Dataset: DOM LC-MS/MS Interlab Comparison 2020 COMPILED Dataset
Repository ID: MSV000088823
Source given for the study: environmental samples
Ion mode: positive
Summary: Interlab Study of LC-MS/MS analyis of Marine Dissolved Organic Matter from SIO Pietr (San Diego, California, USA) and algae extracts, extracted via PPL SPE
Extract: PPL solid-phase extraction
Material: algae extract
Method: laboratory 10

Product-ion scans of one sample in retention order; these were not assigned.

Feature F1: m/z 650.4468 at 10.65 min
mass:
159.1019 215.1277 216.1306 313.2740 314.2766 453.3582 454.3622
RelativeIntensity:
52 610 77 1000 190 704 202

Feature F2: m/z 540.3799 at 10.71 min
mass:
202.0587 217.0958 218.1278 220.0721 234.1225 262.1182 263.1194 313.2722 540.3801
RelativeIntensity:
41 60 184 122 76 1000 49 57 67

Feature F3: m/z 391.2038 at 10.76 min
mass:
149.0224 150.0264 152.0598 153.0711 175.0157 233.0360 251.0464 252.0498 269.0575
RelativeIntensity:
760 68 49 72 41 112 1000 78 58

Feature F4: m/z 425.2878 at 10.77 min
mass:
149.0225 150.0270 167.0347 425.2874
RelativeIntensity:
348 28 25 1000

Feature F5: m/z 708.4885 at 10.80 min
mass:
169.1262 229.1439 230.1471 245.1366 313.2739 314.2771 467.3744 468.3766 469.3749 483.3683
RelativeIntensity:
45 453 89 112 1000 106 639 247 60 48

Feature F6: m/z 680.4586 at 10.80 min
mass:
245.1382 246.1412 313.2737 314.2775 483.3687 484.3724
RelativeIntensity:
359 53 1000 132 397 103

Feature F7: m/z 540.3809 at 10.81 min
mass:
176.0816 217.0972 218.1288 220.0721 234.1238 262.1184 263.1210 540.3803
RelativeIntensity:
59 62 61 120 80 1000 126 91

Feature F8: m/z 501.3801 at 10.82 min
mass:
157.0855 165.0895 170.1189 187.1336 189.1128 243.1609 245.1389 313.2735 314.2765 501.3801
RelativeIntensity:
153 93 144 111 202 116 178 1000 368 156

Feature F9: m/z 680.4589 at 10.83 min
mass:
243.1592 244.1627 245.1371 313.2739 314.2786 481.3874 482.3934 483.3677 484.3710
RelativeIntensity:
224 59 230 1000 172 192 73 277 61

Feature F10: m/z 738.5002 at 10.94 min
mass:
227.1276 259.1540 260.1573 313.2739 314.2768 497.3835 498.3878
RelativeIntensity:
47 675 72 1000 161 481 130

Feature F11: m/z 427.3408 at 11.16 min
mass:
149.0224 425.2850 427.3399
RelativeIntensity:
51 148 1000

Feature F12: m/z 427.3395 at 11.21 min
mass:
163.1480 425.2878 427.3395
RelativeIntensity:
33 151 1000

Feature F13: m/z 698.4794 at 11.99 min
mass:
522.4503 523.4521 698.4821
RelativeIntensity:
154 57 1000

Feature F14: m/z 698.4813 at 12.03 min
mass:
522.4470 523.4538 696.5016 698.4806
RelativeIntensity:
331 70 408 1000

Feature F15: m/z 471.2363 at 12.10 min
mass:
162.9974 371.1589 391.2779 471.2363
RelativeIntensity:
231 27 32 1000

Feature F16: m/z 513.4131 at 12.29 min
mass:
162.9975 192.0310 220.9566 513.4122
RelativeIntensity:
74 28 33 1000

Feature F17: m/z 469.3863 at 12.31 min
mass:
162.9972 175.0347 235.0212 385.1773 469.3862
RelativeIntensity:
228 21 20 21 1000

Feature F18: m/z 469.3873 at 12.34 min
mass:
162.9982 163.9997 235.0206 469.3862
RelativeIntensity:
311 42 43 1000

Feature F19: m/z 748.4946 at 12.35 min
mass:
284.3018 510.4871 528.5027 730.4869 748.4941
RelativeIntensity:
41 121 108 37 1000

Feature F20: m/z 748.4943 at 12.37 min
mass:
510.4882 511.4947 528.4990 529.5046 748.4943
RelativeIntensity:
114 27 135 27 1000

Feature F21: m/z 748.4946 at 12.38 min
mass:
169.9884 244.2262 360.9571 510.4892 511.4865 528.4983 748.4937
RelativeIntensity:
25 34 29 131 30 147 1000

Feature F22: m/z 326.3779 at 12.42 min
mass:
186.2205 326.3784
RelativeIntensity:
496 1000

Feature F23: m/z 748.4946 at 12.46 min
mass:
510.4896 511.4940 528.4974 529.4981 748.4938
RelativeIntensity:
155 34 242 48 1000

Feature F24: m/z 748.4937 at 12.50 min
mass:
327.9539 492.4772 510.4904 511.4985 523.3635 528.4968 529.5016 730.4844 748.4946
RelativeIntensity:
28 30 201 49 29 185 50 36 1000

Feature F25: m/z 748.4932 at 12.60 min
mass:
510.4877 528.4969 529.5070 748.4938
RelativeIntensity:
118 122 39 1000

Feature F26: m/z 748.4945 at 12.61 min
mass:
510.4876 523.3627 528.4958 748.4926
RelativeIntensity:
180 33 155 1000

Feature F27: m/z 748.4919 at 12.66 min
mass:
334.9732 510.4882 528.4976 748.4941
RelativeIntensity:
52 71 233 1000

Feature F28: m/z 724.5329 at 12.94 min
mass:
550.4813 724.5328
RelativeIntensity:
41 1000

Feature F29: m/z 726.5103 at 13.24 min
mass:
229.1450 313.2722 467.3778 550.4774 685.4370 686.4429 726.5120
RelativeIntensity:
77 53 93 114 70 96 1000

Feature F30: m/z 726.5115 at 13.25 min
mass:
313.2761 467.3715 499.3161 501.3152 550.4819 551.4832 685.4366 726.5112
RelativeIntensity:
65 71 90 50 115 49 129 1000
